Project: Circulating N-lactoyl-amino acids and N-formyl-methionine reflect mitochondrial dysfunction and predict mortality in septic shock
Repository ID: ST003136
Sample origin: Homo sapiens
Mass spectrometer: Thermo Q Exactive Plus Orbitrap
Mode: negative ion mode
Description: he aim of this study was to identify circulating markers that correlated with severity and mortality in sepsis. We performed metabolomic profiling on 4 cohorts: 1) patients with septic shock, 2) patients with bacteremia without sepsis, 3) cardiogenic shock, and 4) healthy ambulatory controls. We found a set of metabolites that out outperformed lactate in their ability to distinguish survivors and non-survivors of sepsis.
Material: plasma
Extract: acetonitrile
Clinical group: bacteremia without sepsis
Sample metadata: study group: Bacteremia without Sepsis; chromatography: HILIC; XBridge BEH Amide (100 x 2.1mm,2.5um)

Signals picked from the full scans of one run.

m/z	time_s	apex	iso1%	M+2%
305.055	209	1.4e6	13	33
92.928	211	3.7e6	-	-
92.035	212	1.6e6	-	-
262.620	214	2.1e6	-	-
309.102	215	1.3e8	13	4
117.056	217	1.4e6	-	-
307.086	218	3.2e6	14	-
124.991	218	2.2e6	-	-
224.079	220	1.4e7	9	-
260.056	220	6.5e6	8	32
127.051	221	1.4e6	-	-
199.038	221	1.2e6	7	34
263.104	222	4.1e8	14	1
263.628	222	1.3e8	31	-
528.264	222	8.5e7	29	3
145.062	222	1.5e7	6	12
299.080	222	1.2e7	15	31
264.626	222	4.2e6	31	-
264.101	222	2.8e6	-	-
281.616	222	2.0e6	18	-
128.035	222	1.7e6	-	-
528.765	222	1.5e6	-	-
302.114	222	1.2e6	17	-
311.071	223	2.1e7	13	4
182.028	223	1.4e7	7	4
283.082	223	1.0e7	14	-
106.059	223	8.3e6	-	-
261.007	223	7.7e6	-	-
102.020	223	2.4e6	7	4
166.018	223	2.0e6	-	-
241.119	223	1.2e6	13	-
117.019	223	1.2e6	-	-
151.026	223	1.2e6	-	-
124.991	224	5.8e7	2	5
103.040	224	5.3e7	5	-
224.056	224	1.8e7	10	-
357.083	224	1.1e7	17	3
218.092	224	7.9e6	9	-
215.073	224	6.7e6	9	-
92.035	224	3.9e6	-	-
